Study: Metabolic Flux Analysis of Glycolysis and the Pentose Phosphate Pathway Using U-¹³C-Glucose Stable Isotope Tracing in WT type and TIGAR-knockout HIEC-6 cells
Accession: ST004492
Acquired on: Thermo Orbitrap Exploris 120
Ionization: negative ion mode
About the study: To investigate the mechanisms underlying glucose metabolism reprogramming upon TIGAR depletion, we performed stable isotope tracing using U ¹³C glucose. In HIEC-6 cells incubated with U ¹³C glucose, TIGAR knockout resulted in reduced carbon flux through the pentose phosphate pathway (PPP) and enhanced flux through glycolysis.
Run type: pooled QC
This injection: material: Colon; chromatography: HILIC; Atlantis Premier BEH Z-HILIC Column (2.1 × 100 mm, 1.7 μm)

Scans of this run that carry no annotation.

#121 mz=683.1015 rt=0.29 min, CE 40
59.014,3;
201.072,30;
202.079,97;
203.087,100;
567.959,2;
572.401,2

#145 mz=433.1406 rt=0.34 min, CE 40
179.022,4;
201.072,28;
202.079,84;
202.103,3;
203.052,2;
203.087,94;
208.995,5;
209.021,100;
227.048,32;
272.044,6;
273.053,3;
283.073,2;
311.068,10;
433.141,89

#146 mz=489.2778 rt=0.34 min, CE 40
62.964,1;
201.071,8;
202.079,25;
203.087,24;
205.160,1;
267.079,4;
267.114,1;
268.086,4;
283.111,100;
489.279,19

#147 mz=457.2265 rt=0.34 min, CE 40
99.926,3;
100.934,100;
115.921,7;
116.928,6;
154.944,2;
172.955,8;
201.071,4;
202.079,10;
203.086,12;
283.264,1;
457.227,6

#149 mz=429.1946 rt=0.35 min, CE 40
99.926,2;
100.934,100;
115.921,10;
116.929,6;
154.944,3;
172.955,7;
201.072,2;
202.079,8;
203.087,8;
381.174,1;
429.195,5

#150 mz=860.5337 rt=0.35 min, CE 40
53.921,5;
62.964,3;
78.959,1;
201.071,5;
202.079,18;
203.087,17;
280.124,2;
421.311,1;
469.252,7;
485.283,100

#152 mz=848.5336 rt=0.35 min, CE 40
171.906,2;
174.143,2;
201.071,29;
202.079,80;
203.087,80;
205.160,13;
207.061,2;
369.376,2;
379.736,2;
457.251,8;
473.283,100;
473.371,3;
483.357,2

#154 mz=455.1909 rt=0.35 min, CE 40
98.939,16;
99.926,52;
100.934,13;
116.928,3;
125.934,2;
126.930,35;
142.925,6;
198.951,4;
199.959,2;
200.966,3;
201.071,7;
202.079,20;
203.087,21;
455.192,100

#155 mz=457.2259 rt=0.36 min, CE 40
99.926,2;
100.934,100;
101.934,51;
115.921,8;
116.921,3;
116.929,6;
117.929,3;
154.944,2;
172.954,8;
173.956,3;
201.072,10;
202.079,32;
203.087,30;
410.208,2

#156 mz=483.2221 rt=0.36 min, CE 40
99.926,54;
100.926,3;
100.933,12;
116.928,3;
125.933,2;
126.930,31;
142.925,5;
198.951,4;
199.959,2;
200.966,2;
201.072,13;
202.079,37;
203.086,39;
483.223,100

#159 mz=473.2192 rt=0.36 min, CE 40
59.014,18;
78.959,5;
201.071,21;
202.079,71;
202.103,4;
203.087,65;
205.160,100;
267.116,7;
443.236,6;
457.251,80;
457.333,4;
458.262,5

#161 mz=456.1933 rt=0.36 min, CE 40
98.939,5;
99.926,35;
100.927,14;
100.933,13;
101.934,5;
126.930,21;
127.930,14;
142.925,3;
150.043,3;
198.951,3;
201.071,28;
202.079,85;
203.087,92;
456.194,100

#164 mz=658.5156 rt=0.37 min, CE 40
56.912,1;
61.988,3;
76.900,1;
201.071,12;
202.056,2;
202.079,39;
203.086,42;
232.109,3;
238.208,1;
283.264,29;
290.188,1;
316.166,1;
374.245,100;
375.251,2

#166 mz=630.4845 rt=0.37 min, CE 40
61.988,4;
201.072,12;
202.056,1;
202.079,40;
203.052,1;
203.087,40;
232.110,3;
255.233,27;
290.189,1;
316.166,1;
326.187,2;
374.245,100;
490.548,1;
550.933,1

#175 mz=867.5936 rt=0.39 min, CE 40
59.014,54;
78.959,22;
201.072,31;
202.079,90;
203.087,100;
255.234,25;
256.236,12;
281.249,47;
282.253,25;
303.233,56;
304.236,41;
327.234,15;
329.249,37;
793.559,57

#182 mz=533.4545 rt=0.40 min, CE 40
62.958,1;
63.956,1;
201.071,16;
202.079,43;
203.087,45;
227.202,4;
240.222,1;
243.155,1;
249.997,1;
255.199,3;
255.233,100;
281.251,2;
283.264,5;
533.455,51

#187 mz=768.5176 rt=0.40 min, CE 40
59.014,26;
78.959,22;
201.072,31;
202.079,81;
203.087,100;
255.235,13;
257.229,5;
279.234,19;
281.250,12;
301.217,26;
303.233,36;
305.247,12;
410.268,8;
694.482,47

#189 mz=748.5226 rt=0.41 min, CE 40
59.014,25;
78.959,30;
140.012,8;
196.039,5;
201.072,27;
202.079,99;
203.087,100;
281.249,70;
301.218,7;
303.233,92;
329.250,23;
462.301,11;
674.514,46;
748.528,35

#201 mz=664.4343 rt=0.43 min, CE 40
59.014,7;
61.989,4;
78.959,13;
125.097,4;
140.012,4;
201.072,29;
202.079,100;
202.979,4;
203.087,96;
255.233,8;
257.228,8;
301.218,47;
380.222,6;
664.430,16

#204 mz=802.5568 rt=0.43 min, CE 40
59.014,12;
78.959,7;
168.042,2;
201.072,31;
202.058,2;
202.079,100;
203.087,100;
219.082,3;
253.218,25;
255.234,6;
267.233,17;
281.249,10;
625.262,2;
728.527,14

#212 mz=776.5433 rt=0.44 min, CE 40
59.014,10;
78.959,10;
201.072,30;
202.079,100;
203.051,4;
203.087,97;
227.203,8;
241.219,8;
253.217,16;
255.233,9;
267.234,9;
281.251,4;
329.250,4;
702.524,12

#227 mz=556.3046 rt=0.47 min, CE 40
78.959,12;
201.072,28;
202.079,100;
203.087,99;
303.233,19;
331.262,19;
556.302,5

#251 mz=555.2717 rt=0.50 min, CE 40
59.014,22;
78.959,32;
152.996,27;
201.072,25;
202.079,95;
203.087,100;
255.233,24;
256.236,34;
283.242,17;
327.233,55;
329.249,11;
330.252,40;
481.317,19;
555.272,40

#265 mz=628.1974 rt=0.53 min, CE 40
59.014,26;
78.959,36;
152.996,13;
164.905,5;
168.043,5;
179.892,5;
201.072,26;
202.079,95;
203.086,100;
224.069,10;
329.249,64;
554.325,87;
568.154,8;
628.201,8

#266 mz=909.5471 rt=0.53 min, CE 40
78.959,17;
87.045,3;
96.970,5;
152.996,6;
160.016,4;
201.072,27;
202.079,92;
203.087,100;
241.013,11;
281.249,11;
283.265,5;
329.250,5;
650.915,3;
909.541,10

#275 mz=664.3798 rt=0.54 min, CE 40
54.966,3;
59.014,86;
78.959,5;
116.928,3;
141.017,54;
143.108,4;
201.071,29;
202.079,94;
202.976,3;
203.087,100;
281.249,12;
297.168,3;
506.324,4;
554.253,3

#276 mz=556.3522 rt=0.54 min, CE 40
59.014,33;
78.959,46;
152.996,22;
201.071,29;
202.079,95;
203.087,100;
255.233,59;
256.237,46;
257.239,44;
281.249,50;
328.233,19;
331.262,24;
482.316,68;
506.325,32

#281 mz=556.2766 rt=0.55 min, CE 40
59.014,38;
78.959,48;
152.996,27;
201.072,32;
202.079,100;
203.087,88;
255.233,66;
256.237,66;
257.239,53;
281.248,49;
331.262,20;
482.316,85;
506.324,26;
556.276,28

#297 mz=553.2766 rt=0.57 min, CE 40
59.014,11;
78.959,11;
201.071,35;
202.079,100;
203.050,4;
203.087,97;
253.218,14;
254.221,23;
255.233,5;
284.248,3;
327.232,3;
328.235,6;
479.294,15;
513.577,3

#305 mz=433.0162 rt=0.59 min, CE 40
74.007,6;
78.959,4;
99.926,6;
100.933,27;
101.942,5;
115.903,10;
116.911,67;
132.906,8;
156.947,19;
201.072,35;
202.079,92;
203.087,100;
371.015,5;
389.027,11

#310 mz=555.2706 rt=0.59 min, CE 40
59.014,30;
61.988,5;
78.959,19;
152.996,9;
201.071,31;
202.079,85;
203.087,86;
224.069,7;
255.233,65;
256.236,100;
327.233,9;
480.309,10;
481.313,87;
555.273,5

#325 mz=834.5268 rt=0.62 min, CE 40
65.032,3;
78.959,6;
116.929,4;
152.997,5;
201.071,34;
202.079,88;
203.051,4;
203.087,100;
254.137,3;
255.234,3;
281.250,3;
283.265,9;
419.255,4;
747.498,5

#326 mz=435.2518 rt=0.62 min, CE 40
78.959,17;
126.945,3;
152.996,24;
164.990,3;
201.072,32;
202.056,6;
202.079,92;
203.087,100;
219.082,3;
339.348,3

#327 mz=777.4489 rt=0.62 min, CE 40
78.959,4;
116.929,4;
152.997,3;
201.071,28;
202.079,100;
203.087,98;
259.082,3;
281.249,8;
727.887,3

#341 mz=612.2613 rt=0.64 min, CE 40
55.079,3;
56.988,3;
83.081,3;
116.929,43;
201.072,29;
202.079,97;
203.087,100;
607.092,4

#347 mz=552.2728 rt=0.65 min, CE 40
59.014,13;
78.959,12;
140.012,6;
201.072,33;
202.079,100;
202.103,6;
203.087,98;
224.069,5;
242.044,4;
253.217,43;
253.249,4;
283.244,7;
327.234,18;
478.294,24

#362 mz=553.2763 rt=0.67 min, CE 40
59.014,3;
62.976,2;
65.929,2;
75.982,2;
78.959,4;
201.072,32;
202.079,94;
203.087,100;
253.217,3;
254.222,4;
328.236,2;
479.296,3;
528.583,2;
536.442,2

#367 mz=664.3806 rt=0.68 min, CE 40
59.014,10;
78.959,3;
116.929,4;
125.098,3;
136.046,2;
141.017,9;
201.071,25;
201.112,3;
202.079,91;
202.978,4;
203.087,100;
255.232,5;
549.011,2;
607.071,2

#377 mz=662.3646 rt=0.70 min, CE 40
59.014,10;
141.017,5;
201.072,25;
202.079,91;
202.103,5;
203.087,100

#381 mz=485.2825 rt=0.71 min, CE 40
78.959,4;
98.128,3;
201.071,31;
202.057,3;
202.079,91;
203.051,3;
203.087,100;
469.254,3;
485.284,31

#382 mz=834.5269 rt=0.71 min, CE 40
65.904,3;
78.959,8;
113.900,3;
152.996,5;
201.071,34;
202.079,100;
202.977,4;
203.087,100;
283.264,9;
419.252,3;
500.285,3;
610.887,3;
659.961,3

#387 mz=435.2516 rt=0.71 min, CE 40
57.005,3;
78.959,12;
79.978,3;
152.996,22;
180.001,3;
200.983,3;
201.072,31;
202.056,6;
202.079,89;
203.087,100;
255.236,3;
435.251,4

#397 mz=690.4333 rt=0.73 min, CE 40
78.959,4;
125.097,6;
201.071,26;
202.079,84;
203.087,100;
281.250,10;
476.755,3;
494.837,3

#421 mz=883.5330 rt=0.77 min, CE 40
78.959,5;
116.929,3;
121.836,3;
166.072,3;
201.072,28;
202.079,93;
203.087,100;
212.211,3;
241.014,4;
281.250,6;
883.539,5

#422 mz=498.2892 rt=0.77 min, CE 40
57.012,3;
75.895,3;
78.959,5;
201.072,38;
202.056,7;
202.079,94;
203.087,100;
223.178,3;
301.218,12;
304.748,3;
350.893,3;
372.094,3;
376.107,4;
498.287,38

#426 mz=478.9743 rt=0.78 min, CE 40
78.959,6;
144.079,3;
196.040,4;
201.071,29;
202.079,95;
202.103,5;
203.052,3;
203.087,100;
253.218,4;
281.249,29;
282.253,9;
478.977,4

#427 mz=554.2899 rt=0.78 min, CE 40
59.014,22;
78.959,11;
168.043,3;
188.938,2;
201.072,19;
202.079,62;
203.051,2;
203.087,59;
224.070,8;
255.198,3;
255.233,100;
329.250,4;
391.846,2;
480.309,58

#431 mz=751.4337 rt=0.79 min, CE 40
57.025,1;
78.959,2;
196.135,2;
201.071,30;
202.014,2;
202.079,97;
202.977,2;
203.087,100;
219.081,3;
255.234,3;
307.986,2;
681.816,2

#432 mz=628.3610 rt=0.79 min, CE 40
78.959,2;
201.072,29;
202.079,87;
202.103,4;
202.979,2;
203.087,100;
329.248,3;
411.710,2;
459.280,1;
554.320,2;
564.479,2;
604.655,2

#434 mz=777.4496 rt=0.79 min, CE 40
70.968,2;
141.025,2;
201.072,23;
202.058,2;
202.079,90;
202.978,2;
203.087,100;
216.774,2;
219.083,2;
281.249,3;
540.248,2

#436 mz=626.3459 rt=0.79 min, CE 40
87.995,1;
201.071,30;
202.059,2;
202.079,88;
202.979,2;
203.087,100;
441.821,2;
503.328,1

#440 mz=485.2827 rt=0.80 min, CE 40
65.912,2;
112.957,1;
195.979,2;
201.071,30;
202.079,95;
202.978,2;
203.087,100;
476.028,2;
485.283,18

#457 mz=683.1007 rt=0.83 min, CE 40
201.072,29;
202.055,2;
202.079,92;
203.087,100;
613.490,3

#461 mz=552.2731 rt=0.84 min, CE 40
59.014,4;
78.959,3;
201.071,35;
202.079,80;
202.978,3;
203.087,100;
208.019,3;
253.218,6;
284.217,3;
478.293,4

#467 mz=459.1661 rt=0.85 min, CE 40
70.997,3;
135.046,6;
149.061,3;
179.036,4;
201.038,3;
201.072,32;
202.079,90;
203.087,100;
277.237,3

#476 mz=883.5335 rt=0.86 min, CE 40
77.020,3;
201.072,30;
202.079,88;
202.979,4;
203.087,100;
281.963,3;
627.820,3;
633.618,3

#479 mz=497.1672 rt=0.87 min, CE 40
76.020,2;
79.992,3;
171.984,8;
201.072,30;
202.079,100;
202.978,3;
203.087,93;
290.989,3;
300.677,3;
497.167,8

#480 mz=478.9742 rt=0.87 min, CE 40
75.988,2;
80.894,2;
116.929,3;
201.071,27;
202.079,99;
202.977,3;
203.087,100;
269.839,2;
281.249,12;
282.253,4;
478.974,3

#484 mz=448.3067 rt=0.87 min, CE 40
65.054,3;
74.025,17;
96.111,3;
201.072,31;
202.079,95;
203.087,100;
448.309,22

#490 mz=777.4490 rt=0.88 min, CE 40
188.153,3;
196.134,3;
201.071,30;
202.079,94;
203.087,100;
281.250,6;
308.240,3;
327.042,3
